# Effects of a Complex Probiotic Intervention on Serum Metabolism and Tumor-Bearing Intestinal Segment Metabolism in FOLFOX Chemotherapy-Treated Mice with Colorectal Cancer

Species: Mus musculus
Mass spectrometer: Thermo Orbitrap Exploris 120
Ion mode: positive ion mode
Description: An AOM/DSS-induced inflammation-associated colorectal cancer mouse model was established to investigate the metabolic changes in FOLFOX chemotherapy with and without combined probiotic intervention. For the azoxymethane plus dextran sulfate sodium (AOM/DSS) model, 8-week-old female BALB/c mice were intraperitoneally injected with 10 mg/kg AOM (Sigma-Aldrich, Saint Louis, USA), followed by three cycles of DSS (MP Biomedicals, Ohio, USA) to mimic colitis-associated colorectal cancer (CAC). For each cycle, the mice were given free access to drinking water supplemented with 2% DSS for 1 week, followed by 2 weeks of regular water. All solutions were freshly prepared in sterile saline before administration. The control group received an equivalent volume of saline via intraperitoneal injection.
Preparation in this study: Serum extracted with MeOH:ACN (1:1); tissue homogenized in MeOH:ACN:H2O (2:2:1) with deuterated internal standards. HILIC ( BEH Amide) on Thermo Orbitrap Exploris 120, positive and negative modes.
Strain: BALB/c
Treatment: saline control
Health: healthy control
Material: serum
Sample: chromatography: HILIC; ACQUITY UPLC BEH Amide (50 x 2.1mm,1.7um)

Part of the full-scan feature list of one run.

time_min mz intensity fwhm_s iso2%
1.70 130.050 4.2e5 10 -
1.70 100.076 4.2e5 2 -
1.70 128.070 3.6e5 25 -
1.70 144.065 2.9e5 9 -
1.70 151.061 2.2e5 20 -
1.71 743.606 3.1e6 3 -
1.71 536.407 1.7e6 3 -
1.71 771.638 1.6e6 4 -
1.71 159.076 1.5e6 6 -
1.71 773.652 1.5e6 4 -
1.71 115.086 1.5e6 6 -
1.71 118.032 1.2e6 12 -
1.71 735.995 1.2e6 3 -
1.71 81.177 9.4e5 4 -
1.71 166.072 8.4e5 4 -
1.71 737.990 7.9e5 3 -
1.71 358.295 6.5e5 4 -
1.71 779.604 6.4e5 2 -
1.71 833.654 6.0e5 5 -
1.71 902.571 5.6e5 3 -
1.71 358.979 4.1e5 2 -
1.71 812.621 3.7e5 5 -
1.71 769.616 3.6e5 3 -
1.71 84.181 3.6e5 3 -
1.71 84.405 3.4e5 3 -
1.71 156.984 3.0e5 7 -
1.71 482.404 3.0e5 3 -
1.71 114.055 2.8e5 13 -
1.71 264.108 2.6e5 4 -
1.71 80.842 2.3e5 3 -
1.71 231.087 2.2e5 5 -
1.71 141.066 2.1e5 4 -
1.72 753.589 3.1e6 4 -
1.72 760.582 2.8e6 10 -
1.72 81.066 2.2e6 4 -
1.72 769.561 1.9e6 3 -
1.72 810.602 1.8e6 9 -
1.72 81.401 1.7e6 4 -
1.72 784.585 1.4e6 10 -
1.72 298.114 1.4e6 5 -
1.72 751.574 1.3e6 3 -
1.72 835.664 1.0e6 5 -
1.72 714.563 9.4e5 7 -
1.72 767.542 9.4e5 3 -
1.72 726.056 8.9e5 3 -
1.72 851.638 8.5e5 3 -
1.72 79.733 7.4e5 5 -
1.72 803.663 6.2e5 11 -
1.72 783.514 5.8e5 3 -
1.72 761.522 5.6e5 5 -
1.72 739.574 5.1e5 3 -
1.72 80.729 4.5e5 5 -
1.72 392.279 4.4e5 6 -
1.72 82.504 3.7e5 4 -
1.72 81.513 3.7e5 4 -
1.72 763.522 3.6e5 3 -
1.72 84.286 3.4e5 8 -
1.72 596.368 2.9e5 4 -
1.72 102.091 2.6e5 6 -
1.72 174.128 2.2e5 3 -
1.72 100.050 2.0e5 4 -
1.73 722.546 2.3e6 5 -
1.73 368.279 2.3e6 5 -
1.73 126.066 1.3e6 5 -
1.73 80.618 1.3e6 5 -
1.73 1065.849 1.3e6 4 -
1.73 783.570 9.7e5 10 -
1.73 82.393 9.6e5 5 -
1.73 777.494 9.3e5 5 -
1.73 371.264 7.9e5 6 -
1.73 1084.824 6.5e5 3 -
1.73 713.556 5.9e5 6 -
1.73 242.113 5.4e5 4 -
1.73 281.149 5.2e5 3 -
1.73 274.274 5.0e5 9 -
1.73 436.354 4.5e5 3 -
1.73 100.039 4.2e5 36 -
1.73 79.844 3.5e5 3 -
1.73 570.457 3.5e5 8 -
1.74 508.376 2.9e6 6 -
1.74 606.296 2.3e6 7 -
1.74 704.682 1.4e6 5 -
1.74 636.496 1.1e6 6 -
1.74 175.896 8.3e5 6 -
1.74 176.018 5.3e5 4 -
1.74 1076.842 3.6e5 3 -
1.74 356.279 3.3e5 7 -
1.75 572.372 2.2e6 6 -
1.75 174.102 2.1e6 5 -
1.75 302.215 1.6e6 5 -
1.75 78.510 7.8e5 6 -
1.75 699.541 7.4e5 7 -
1.75 986.229 6.2e5 3 -
1.75 721.541 5.9e5 5 -
1.75 781.552 5.6e5 5 -
1.75 85.076 4.8e5 13 -
1.75 176.146 3.9e5 6 -
1.75 391.777 3.8e5 5 -
1.75 704.085 3.6e5 4 -
1.76 544.284 1.8e6 6 -
1.76 687.543 1.4e6 6 -
1.76 182.048 1.3e6 3 -
1.76 155.174 1.0e6 3 -
1.76 371.766 5.6e5 5 -
1.76 410.290 5.3e5 5 -
1.76 170.079 3.7e5 8 -
1.77 703.680 2.9e6 6 -
1.77 711.541 2.4e6 7 -
1.77 76.730 2.3e6 6 -
1.77 704.642 2.2e6 6 -
1.77 727.515 1.9e6 6 -
1.77 634.481 1.0e6 6 -
1.77 1135.669 1.0e6 5 -
1.77 674.530 8.8e5 7 -
1.77 76.841 4.8e5 6 -
1.77 136.086 3.5e5 5 -
1.77 172.087 3.5e5 9 -
1.78 300.199 2.8e6 5 -
1.78 524.438 1.9e6 5 -
1.78 75.061 1.5e6 6 -
1.78 525.415 1.4e6 4 -
1.78 622.479 1.1e6 7 -
1.78 590.382 8.3e5 5 -
1.78 632.946 7.1e5 4 -
1.78 1081.716 6.7e5 5 -
1.78 267.134 6.7e5 3 -
1.78 697.524 6.3e5 5 -
1.78 75.172 5.9e5 5 -
1.78 602.392 4.8e5 3 -
1.78 140.118 4.0e5 7 -
1.78 283.172 4.0e5 4 -
1.80 506.360 3.1e6 5 -
1.80 344.280 2.7e6 5 -
1.80 102.128 2.5e6 9 -
1.80 536.371 1.6e6 6 -
1.80 181.028 1.3e6 12 -
1.80 545.397 8.1e5 4 -
1.80 118.634 7.5e5 4 -
1.80 526.331 7.2e5 5 -
1.80 630.446 6.7e5 3 -
1.80 279.159 5.9e5 15 -
1.80 584.311 5.8e5 3 -
1.80 149.023 5.0e5 74 -
1.80 118.746 4.5e5 3 -
1.80 762.592 4.2e5 9 -
1.80 122.071 3.9e5 10 -
1.80 131.081 3.4e5 9 -
1.80 121.301 3.0e5 3 -
1.81 140.002 2.3e6 12 -
1.81 673.527 2.0e6 6 -
1.81 494.361 1.5e6 7 -
1.81 661.528 1.4e6 6 -
1.81 525.426 1.2e6 5 -
1.81 1131.825 1.2e6 4 -
1.81 247.107 1.2e6 3 -
1.81 108.055 9.4e5 11 -
1.81 1129.810 8.5e5 3 -
1.81 342.264 8.3e5 5 -
1.81 116.415 7.6e5 4 -
1.81 219.076 7.5e5 7 -
1.81 1151.795 6.1e5 3 -
1.81 1023.675 5.5e5 3 -
1.81 632.465 5.4e5 5 -
1.81 122.081 5.0e5 7 -
1.81 116.527 4.7e5 3 -
1.81 713.497 4.3e5 5 -
1.81 113.071 4.3e5 11 -
1.81 158.060 3.5e5 10 -
1.81 598.295 3.4e5 3 -
1.82 782.568 3.2e6 11 -
1.82 831.693 2.4e6 6 23
1.82 806.570 1.6e6 9 -
1.82 1003.709 1.2e6 4 -
1.82 827.662 1.0e6 8 -
1.82 86.096 9.2e5 9 -
1.82 1001.692 7.6e5 3 -
1.82 116.191 6.8e5 4 -
1.82 646.420 5.5e5 4 -
1.83 829.678 2.9e6 6 -
1.83 115.967 1.7e6 3 -
1.83 1103.794 1.2e6 4 -
1.83 1101.778 1.1e6 3 -
1.83 1127.796 1.1e6 3 -
1.83 532.337 8.2e5 5 -
1.83 1081.655 6.9e5 3 -
1.83 602.416 6.4e5 3 -
1.83 1125.779 6.0e5 3 -
1.83 1123.766 4.9e5 3 -
1.83 200.996 4.8e5 5 -
1.83 130.587 3.7e5 5 -
1.83 130.590 3.7e5 4 -
1.83 131.344 2.5e5 3 -
1.84 999.680 1.3e6 3 -
1.84 604.432 1.2e6 5 -
1.84 158.012 1.0e6 11 -
1.84 504.345 1.0e6 5 -
1.84 592.434 8.2e5 3 -
1.84 548.310 7.2e5 3 -
1.84 539.313 7.2e5 3 -
1.84 578.393 6.9e5 4 -
1.84 125.071 6.7e5 15 -
1.84 507.364 6.3e5 7 -
1.84 174.149 4.5e5 3 -
1.85 508.340 3.1e6 5 -
1.85 1037.655 2.9e6 4 -
1.85 521.394 1.9e6 5 -
1.85 1027.664 1.5e6 3 -
1.85 975.679 1.5e6 3 -
1.85 184.077 1.4e6 7 -
1.85 1099.765 1.4e6 4 -
1.85 600.400 1.3e6 5 -
1.85 594.309 9.2e5 4 -
1.85 1040.165 7.6e5 3 -
1.85 113.076 7.5e5 4 -
1.85 527.815 6.7e5 3 -
1.85 985.659 6.2e5 3 -
1.85 798.981 5.6e5 3 -
1.85 775.477 5.0e5 3 -
1.86 566.416 2.6e6 5 -
1.86 1013.654 2.6e6 3 -
1.86 1021.628 2.5e6 4 30
1.86 112.964 2.2e6 4 -
1.86 521.291 1.6e6 3 -
1.86 745.586 1.5e6 4 -
1.86 455.187 1.4e6 3 -
1.86 596.372 1.3e6 5 -
1.86 228.098 1.3e6 4 -
1.86 199.001 1.2e6 11 -
1.86 576.399 1.0e6 4 -
1.86 1050.660 1.0e6 5 62
1.86 1003.668 9.0e5 3 -
1.86 599.391 6.6e5 3 -
1.86 130.065 4.5e5 4 -
1.87 464.312 2.2e6 4 -
1.87 989.656 2.0e6 3 -
1.87 592.472 2.0e6 3 -
1.87 997.625 1.9e6 3 -
1.87 795.428 1.9e6 3 -
1.87 110.298 1.7e6 3 -
1.87 124.086 9.9e5 5 -
1.87 165.051 7.0e5 10 -
1.87 1075.165 6.1e5 4 -
1.88 118.186 2.9e6 3 -
1.88 1105.720 2.6e6 3 -
1.88 1061.657 2.1e6 5 -
1.88 771.428 1.9e6 4 -
1.88 1119.730 1.9e6 3 -
1.88 118.298 1.7e6 3 -
1.88 1117.716 1.6e6 3 -
1.88 560.370 1.6e6 3 -
1.88 120.853 1.4e6 4 -
1.88 576.344 1.1e6 3 -
1.88 977.660 9.9e5 3 -
1.88 1085.655 9.8e5 7 -
1.88 382.258 9.5e5 3 -
1.88 120.964 9.0e5 5 -
1.88 98.975 5.3e5 10 -
1.88 199.999 4.5e5 7 -
1.90 545.299 1.6e6 3 -
1.90 1025.654 1.4e6 3 -
1.90 274.183 8.4e5 3 -
1.90 142.086 6.4e5 3 -
1.91 1075.762 3.2e6 6 23
1.91 480.307 2.4e6 4 -
1.91 751.464 1.7e6 3 -
1.91 121.301 1.7e6 3 -
1.91 961.660 1.2e6 5 -
1.91 121.412 1.1e6 3 -
1.91 316.248 6.6e5 3 -
1.91 121.077 6.4e5 4 -
1.92 118.746 2.7e6 3 -
1.92 116.527 2.7e6 3 -
1.92 1059.732 2.4e6 3 -
1.92 705.555 1.8e6 3 -
1.92 590.385 1.7e6 3 -
1.92 133.553 9.0e5 3 -
1.92 1078.690 8.2e5 4 -
1.93 1053.688 3.0e6 3 -
1.93 928.589 3.0e6 3 -
1.93 116.191 2.9e6 4 -
1.93 564.440 1.9e6 3 -
1.93 131.094 1.8e6 5 -
1.93 468.310 1.4e6 4 -
1.93 118.410 1.3e6 3 -
1.93 136.086 1.2e6 3 -
1.93 130.840 5.5e5 3 -
1.94 130.590 8.2e5 3 -
1.95 116.079 2.7e6 3 -
1.95 454.292 2.7e6 3 -
1.95 115.743 2.5e6 3 -
1.96 115.631 2.5e6 3 -
1.96 113.412 2.0e6 3 -
1.96 561.315 1.4e6 6 -
1.97 113.076 2.7e6 3 -
1.97 127.031 2.0e6 4 -
1.97 130.086 1.9e6 6 -
1.97 1011.638 8.5e5 4 -
1.97 130.336 7.1e5 3 -
1.98 124.086 2.7e6 5 -
1.98 861.547 1.8e6 3 -
1.98 602.523 1.8e6 3 -
1.98 124.336 1.1e6 4 -
1.99 104.107 2.2e6 6 -
1.99 1015.165 1.7e6 3 -
1.99 124.210 1.3e6 3 -
2.00 515.313 2.5e6 3 -
2.00 1029.625 1.4e6 4 -
2.02 554.391 2.9e6 3 -
2.02 594.308 2.0e6 3 -
2.02 506.325 1.3e6 3 -
2.03 492.309 2.1e6 3 -
2.03 995.607 2.1e6 2 -
2.03 516.305 2.1e6 3 -
2.03 971.608 1.8e6 2 -
2.03 532.281 1.6e6 3 -
2.03 987.638 1.3e6 3 -
2.03 704.576 1.2e6 6 -
2.03 158.012 6.6e5 2 -
2.04 516.249 2.6e6 2 -
2.04 138.055 2.0e6 3 -
2.04 416.337 1.3e6 3 -
2.04 813.683 1.3e6 5 -
2.04 414.322 8.9e5 3 -
2.04 574.316 8.1e5 3 -
2.04 953.560 4.9e5 3 -
2.04 548.370 4.0e5 3 -
2.04 570.348 3.9e5 3 -
2.04 86.060 3.5e5 22 -
2.05 758.569 3.3e6 7 -
2.05 492.249 2.0e6 3 -
2.05 490.291 1.9e6 3 -
2.05 786.600 1.8e6 7 -
2.05 506.264 1.4e6 3 -
2.05 436.282 1.1e6 3 -
2.05 466.329 1.1e6 3 -
2.05 102.128 9.4e5 5 -
2.05 313.273 8.3e5 3 -
2.05 171.149 7.2e5 35 -
2.05 533.323 6.0e5 3 -
2.05 810.600 5.8e5 7 29
2.05 566.322 5.3e5 4 -
2.05 806.569 5.0e5 5 -
2.05 170.117 4.8e5 3 -
2.05 88.076 4.8e5 34 -
2.05 326.196 4.4e5 3 -
2.05 539.390 4.0e5 4 -
2.05 538.232 3.7e5 2 -
2.05 632.314 3.7e5 3 -
2.05 342.336 3.0e5 5 -
2.05 366.336 2.7e5 3 -
2.05 811.669 2.6e5 4 -
2.05 563.330 2.5e5 3 -
2.05 300.217 2.5e5 3 -
2.05 684.204 2.5e5 9 -
2.05 694.925 2.4e5 6 -
2.05 188.128 2.2e5 3 -
2.05 111.092 1.9e5 35 -
2.06 584.371 2.4e6 3 -
2.06 558.319 2.0e6 3 -
2.06 452.277 1.1e6 3 -
2.06 782.570 8.5e5 7 -
2.06 412.306 7.3e5 3 -
2.06 248.168 6.3e5 3 -
2.06 498.257 6.0e5 3 -
2.06 490.327 5.6e5 3 -
2.06 171.092 5.2e5 17 -
2.06 514.230 4.6e5 3 -
2.06 466.293 4.2e5 3 -
2.06 90.091 3.6e5 34 -
2.06 159.076 3.5e5 10 -
2.06 582.293 2.6e5 3 -
2.06 140.118 2.6e5 33 -
2.06 902.576 2.4e5 5 -
2.06 737.579 2.4e5 3 -
2.06 135.003 2.3e5 8 -
2.06 231.141 2.1e5 3 -
2.06 90.055 1.6e5 10 -
2.07 288.217 1.7e6 3 -
2.07 358.259 1.3e6 3 -
2.07 85.076 1.1e6 16 -
2.07 479.230 6.2e5 5 -
2.07 275.142 5.3e5 2 -
2.07 219.076 5.2e5 10 -
2.07 100.039 4.9e5 21 -
2.07 381.253 4.8e5 4 -
2.07 925.518 4.8e5 5 -
2.07 909.545 4.5e5 5 -
2.07 211.039 3.7e5 7 -
2.07 186.222 3.7e5 9 -
2.07 440.279 3.3e5 3 -
2.07 114.091 3.1e5 35 -
2.07 315.134 2.9e5 3 -
2.07 920.585 2.8e5 4 -
2.07 588.365 2.7e5 4 -
2.07 145.076 2.6e5 34 -
2.07 785.587 2.4e5 6 -
2.07 526.351 2.4e5 3 -
2.07 130.159 2.2e5 33 -
2.07 129.102 2.2e5 14 -
2.07 188.023 1.6e5 5 -
